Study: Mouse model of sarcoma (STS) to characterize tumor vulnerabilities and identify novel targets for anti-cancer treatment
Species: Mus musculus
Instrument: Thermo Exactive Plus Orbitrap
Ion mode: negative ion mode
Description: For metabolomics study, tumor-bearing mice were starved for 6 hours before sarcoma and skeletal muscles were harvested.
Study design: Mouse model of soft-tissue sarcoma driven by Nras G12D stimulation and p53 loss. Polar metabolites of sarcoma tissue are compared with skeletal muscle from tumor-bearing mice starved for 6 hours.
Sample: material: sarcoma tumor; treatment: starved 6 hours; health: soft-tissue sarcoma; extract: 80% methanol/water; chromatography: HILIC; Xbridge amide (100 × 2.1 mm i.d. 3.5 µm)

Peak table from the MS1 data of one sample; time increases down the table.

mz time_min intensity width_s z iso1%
746.515 6.73 1.2e4 12 - -
218.068 6.73 1.2e4 36 - -
774.548 6.73 1.2e4 14 - -
821.573 6.73 1.2e4 33 - -
283.068 6.73 1.1e4 8 - -
192.103 6.73 1.1e4 36 - -
171.020 6.73 9.7e3 69 - -
213.143 6.73 9.5e3 36 - -
250.145 6.73 8.2e3 56 - -
112.052 6.76 2.4e5 31 - -
317.148 6.76 4.4e4 11 - -
228.064 6.76 3.5e4 26 - -
257.028 6.76 3.0e4 9 - -
356.104 6.76 1.7e4 24 - -
304.080 6.76 1.7e4 11 - -
199.010 6.76 1.7e4 13 - -
226.075 6.76 1.5e4 13 - -
194.068 6.76 1.5e4 16 - -
113.061 6.76 1.4e4 26 - -
378.242 6.76 1.3e4 17 - -
125.900 6.76 1.2e4 12 - -
211.039 6.76 1.2e4 14 - -
895.625 6.76 1.0e4 21 - -
196.960 6.76 9.9e3 6 - -
887.653 6.76 9.6e3 13 - -
181.037 6.76 9.4e3 6 - -
276.066 6.76 9.1e3 14 - -
138.023 6.78 1.2e5 6 - -
283.164 6.78 6.9e4 10 1 16
201.124 6.78 6.0e4 9 - -
258.171 6.78 3.0e4 25 - -
215.010 6.78 2.9e4 34 - -
270.096 6.78 2.5e4 10 - -
245.079 6.78 1.7e4 22 - -
863.654 6.78 1.6e4 10 - -
320.077 6.78 1.4e4 13 - -
134.865 6.78 1.2e4 24 - -
292.078 6.78 9.8e3 8 - -
197.093 6.78 9.0e3 38 - -
878.597 6.78 8.3e3 11 - -
